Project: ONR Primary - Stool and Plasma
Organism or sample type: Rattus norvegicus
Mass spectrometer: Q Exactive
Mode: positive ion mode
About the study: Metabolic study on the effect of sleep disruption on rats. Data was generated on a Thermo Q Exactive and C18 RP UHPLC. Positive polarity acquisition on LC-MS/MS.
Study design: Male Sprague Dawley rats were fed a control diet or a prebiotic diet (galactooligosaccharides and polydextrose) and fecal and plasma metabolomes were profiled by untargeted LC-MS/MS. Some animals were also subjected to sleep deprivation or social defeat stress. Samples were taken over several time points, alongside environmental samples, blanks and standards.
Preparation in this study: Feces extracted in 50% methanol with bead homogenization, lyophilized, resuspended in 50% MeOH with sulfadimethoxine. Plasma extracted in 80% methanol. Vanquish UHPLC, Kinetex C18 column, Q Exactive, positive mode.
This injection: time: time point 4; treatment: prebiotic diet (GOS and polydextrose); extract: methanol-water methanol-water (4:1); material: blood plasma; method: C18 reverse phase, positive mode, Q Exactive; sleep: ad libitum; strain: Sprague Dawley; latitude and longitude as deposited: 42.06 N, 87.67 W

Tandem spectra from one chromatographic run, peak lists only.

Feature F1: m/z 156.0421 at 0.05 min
• 72.9379 ... 482
• 73.9382 ... 65
• 74.0971 ... 181
• 74.9381 ... 57
• 77.9425 ... 23
• 90.9481 ... 206
• 91.9486 ... 32
• 108.9585 ... 29
• 113.9641 ... 648
• 114.9664 ... 50
• 115.9644 ... 150
• 130.0630 ... 151
• 131.9743 ... 361
• 132.9590 ... 43
• 132.9769 ... 43
• 133.9748 ... 49
• 134.1105 ... 25
• 144.9187 ... 24
• 156.0421 ... 1000

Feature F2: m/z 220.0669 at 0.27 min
• 62.9826 ... 96
• 80.9485 ... 155
• 82.9457 ... 48
• 86.9936 ... 42
• 87.9776 ... 205
• 104.9927 ... 256
• 159.0507 ... 553
• 160.0344 ... 27
• 160.0540 ... 41
• 162.0504 ... 141
• 177.0612 ... 1000
• 178.0646 ... 44
• 203.0390 ... 117
• 220.0670 ... 638

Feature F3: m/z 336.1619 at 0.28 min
• 74.0972 ... 47
• 80.9485 ... 87
• 82.9455 ... 82
• 104.9928 ... 57
• 140.0684 ... 1000
• 141.0716 ... 26
• 159.0511 ... 25
• 160.0347 ... 186
• 162.0504 ... 269
• 173.1401 ... 33
• 177.0614 ... 30
• 184.0946 ... 23
• 219.0832 ... 71
• 220.0665 ... 47

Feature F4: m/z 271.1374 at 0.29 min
• 62.9826 ... 44
• 80.9486 ... 148
• 82.9454 ... 33
• 96.9223 ... 144
• 135.0030 ... 1000
• 136.0064 ... 31
• 140.0684 ... 97
• 212.9745 ... 43
• 214.0064 ... 611
• 234.9812 ... 22

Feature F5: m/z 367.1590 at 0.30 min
• 74.0972 ... 34
• 80.9486 ... 49
• 132.9870 ... 23
• 134.0185 ... 34
• 135.0031 ... 347
• 140.0683 ... 1000
• 141.0721 ... 29
• 191.0405 ... 357
• 191.0768 ... 329
• 192.0441 ... 25
• 192.0799 ... 25
• 194.0226 ... 47

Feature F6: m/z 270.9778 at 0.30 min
• 62.9826 ... 152
• 80.9486 ... 398
• 82.9457 ... 56
• 96.9223 ... 424
• 135.0031 ... 553
• 140.0682 ... 46
• 169.9864 ... 30
• 211.9972 ... 44
• 212.9749 ... 206
• 212.9967 ... 38
• 214.0064 ... 1000
• 234.9815 ... 58
• 253.0662 ... 30

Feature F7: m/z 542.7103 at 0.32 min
• 80.9485 ... 169
• 106.1375 ... 36
• 134.0197 ... 92
• 134.0323 ... 41
• 135.0031 ... 1000
• 136.0069 ... 48
• 162.0514 ... 34
• 191.0405 ... 677
• 191.0769 ... 445
• 192.0422 ... 39
• 192.0808 ... 49
• 192.9613 ... 50
• 194.0220 ... 91
• 196.8657 ... 42
• 224.8980 ... 36
• 250.9206 ... 99
• 252.9144 ... 43
• 308.8789 ... 58
• 310.8785 ... 61
• 350.9144 ... 52
• 456.6900 ... 37

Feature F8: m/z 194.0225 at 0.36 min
• 58.0660 ... 238
• 84.9601 ... 34
• 99.1005 ... 54
• 107.0494 ... 44
• 135.0033 ... 256
• 135.0443 ... 1000
• 175.1522 ... 153
• 176.0712 ... 42
• 188.9242 ... 37
• 194.0224 ... 964

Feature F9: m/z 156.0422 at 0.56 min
• 56.9655 ... 52
• 72.9378 ... 394
• 74.0973 ... 144
• 74.9382 ... 33
• 90.9483 ... 160
• 108.9585 ... 62
• 110.0717 ... 617
• 113.9641 ... 604
• 114.9665 ... 48
• 115.9642 ... 151
• 130.0631 ... 106
• 131.9744 ... 312
• 132.9586 ... 53
• 132.9769 ... 50
• 133.0071 ... 30
• 133.9747 ... 49
• 156.0422 ... 1000

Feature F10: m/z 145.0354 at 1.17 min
• 84.9603 ... 75
• 97.0082 ... 80
• 99.0446 ... 22
• 118.0655 ... 109
• 121.9664 ... 30
• 122.0195 ... 1000
• 145.0356 ... 23

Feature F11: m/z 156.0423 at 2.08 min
• 53.0484 ... 22
• 56.9656 ... 31
• 72.9379 ... 498
• 73.9383 ... 55
• 74.0972 ... 149
• 74.1009 ... 23
• 74.9381 ... 67
• 90.9484 ... 213
• 108.9577 ... 27
• 110.0715 ... 52
• 112.9902 ... 27
• 113.9641 ... 637
• 114.9670 ... 75
• 115.9645 ... 167
• 126.0470 ... 27
• 130.0629 ... 96
• 131.9745 ... 436
• 132.9769 ... 68
• 133.9745 ... 57
• 156.0422 ... 1000

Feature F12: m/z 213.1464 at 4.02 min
• 82.9373 ... 61
• 84.9601 ... 120
• 88.0759 ... 61
• 149.9403 ... 112
• 202.8222 ... 69
• 213.1458 ... 1000

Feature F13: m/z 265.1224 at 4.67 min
• 56.9657 ... 62
• 219.0906 ... 979
• 225.0432 ... 70
• 237.1012 ... 1000
• 242.1058 ... 106
• 250.0803 ... 55

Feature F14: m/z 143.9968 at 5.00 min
• 56.9656 ... 38
• 62.9298 ... 25
• 79.0185 ... 112
• 84.9603 ... 500
• 88.0237 ... 113
• 97.0082 ... 89
• 102.9708 ... 111
• 104.0090 ... 22
• 116.0021 ... 21
• 120.0240 ... 54
• 120.9810 ... 69
• 121.9665 ... 152
• 122.0195 ... 1000
• 134.0128 ... 27

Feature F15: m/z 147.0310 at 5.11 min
• 64.9280 ... 28
• 97.0080 ... 44
• 105.9548 ... 21
• 122.0196 ... 57
• 123.9646 ... 154
• 124.0151 ... 1000
• 130.0292 ... 40
• 142.0257 ... 167
• 147.0310 ... 52

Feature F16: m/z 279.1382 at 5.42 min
• 56.9656 ... 97
• 80.9484 ... 153
• 81.0707 ... 61
• 149.0240 ... 91
• 153.0848 ... 52
• 158.0613 ... 59
• 215.0943 ... 111
• 233.1059 ... 916
• 234.1113 ... 104
• 251.1166 ... 1000
• 251.1410 ... 85

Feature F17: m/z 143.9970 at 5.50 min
• 56.9657 ... 64
• 62.9299 ... 33
• 70.0131 ... 24
• 79.0186 ... 255
• 84.9603 ... 586
• 88.0238 ... 260
• 97.0083 ... 77
• 102.9708 ... 169
• 116.0026 ... 21
• 120.0240 ... 47
• 120.9651 ... 34
• 120.9808 ... 72
• 121.9664 ... 271
• 122.0196 ... 1000
• 134.0129 ... 32
• 140.0296 ... 21

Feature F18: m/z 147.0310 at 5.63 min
• 64.9279 ... 39
• 88.9529 ... 21
• 97.0080 ... 43
• 122.0196 ... 62
• 123.9647 ... 213
• 124.0152 ... 1000
• 127.8599 ... 20
• 130.0289 ... 48
• 142.0255 ... 152
• 147.0306 ... 25

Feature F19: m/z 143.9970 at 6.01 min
• 56.9656 ... 103
• 60.9586 ... 23
• 62.9299 ... 73
• 70.0132 ... 40
• 79.0185 ... 562
• 84.9604 ... 859
• 85.0289 ... 20
• 88.0238 ... 500
• 90.0200 ... 29
• 97.0082 ... 74
• 97.0291 ... 31
• 97.9922 ... 24
• 100.1125 ... 20
• 102.9708 ... 233
• 103.9560 ... 50
• 120.0237 ... 55
• 120.9653 ... 69
• 120.9812 ... 119
• 121.9665 ... 543
• 122.0195 ... 1000
• 123.0256 ... 21
• 134.0125 ... 66

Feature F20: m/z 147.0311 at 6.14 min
• 56.9657 ... 31
• 64.9281 ... 67
• 80.0182 ... 21
• 91.0547 ... 38
• 97.0081 ... 27
• 105.9539 ... 31
• 119.0858 ... 69
• 122.0195 ... 66
• 123.9647 ... 363
• 124.0152 ... 1000
• 130.0288 ... 92
• 142.0259 ... 144
• 147.0311 ... 66

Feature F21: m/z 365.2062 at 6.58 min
• 56.9158 ... 8
• 62.9825 ... 127
• 80.9078 ... 10
• 116.9930 ... 18
• 172.0470 ... 54
• 225.0862 ... 12
• 242.8574 ... 10
• 253.0809 ... 65
• 313.8583 ... 9
• 347.1957 ... 108
• 365.2065 ... 1000

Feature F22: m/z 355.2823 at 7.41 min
• 71.0863 ... 68
• 79.0217 ... 84
• 93.0370 ... 67
• 95.0167 ... 119
• 306.0805 ... 67
• 355.2828 ... 1000

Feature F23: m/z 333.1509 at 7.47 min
• 59.0180 ... 50
• 91.0550 ... 46
• 329.1189 ... 64
• 331.1357 ... 178
• 333.1513 ... 1000

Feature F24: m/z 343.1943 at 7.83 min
• 56.9658 ... 72
• 65.9361 ... 90
• 76.0024 ... 73
• 96.0828 ... 68
• 148.1401 ... 70
• 184.0181 ... 68
• 343.1927 ... 1000

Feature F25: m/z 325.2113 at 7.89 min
• 56.8966 ... 42
• 57.9391 ... 37
• 124.0615 ... 55
• 254.1836 ... 54
• 289.9756 ... 61
• 325.2111 ... 1000

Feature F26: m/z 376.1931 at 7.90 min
• 202.2434 ... 47
• 333.1503 ... 140
• 335.1670 ... 1000
• 336.1711 ... 110
• 353.1744 ... 46

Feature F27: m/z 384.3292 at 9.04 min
• 80.9485 ... 150
• 92.0532 ... 103
• 134.1549 ... 71
• 174.7858 ... 64
• 384.3290 ... 1000

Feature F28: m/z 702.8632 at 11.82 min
• 90.9772 ... 485
• 95.9107 ... 30
• 158.9642 ... 562
• 165.9814 ... 34
• 194.0248 ... 35
• 226.9514 ... 1000
• 335.2530 ... 33
• 362.9251 ... 153
• 402.6718 ... 34
• 449.4918 ... 50
• 571.3173 ... 32

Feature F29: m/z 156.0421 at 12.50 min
• 72.9378 ... 666
• 73.9381 ... 50
• 74.0971 ... 143
• 74.9382 ... 53
• 90.9482 ... 239
• 108.9586 ... 47
• 113.9640 ... 1000
• 114.9480 ... 22
• 114.9660 ... 93
• 115.9642 ... 142
• 130.0630 ... 114
• 131.9743 ... 628
• 132.9590 ... 30
• 132.9765 ... 72
• 133.9746 ... 88
• 156.0421 ... 771
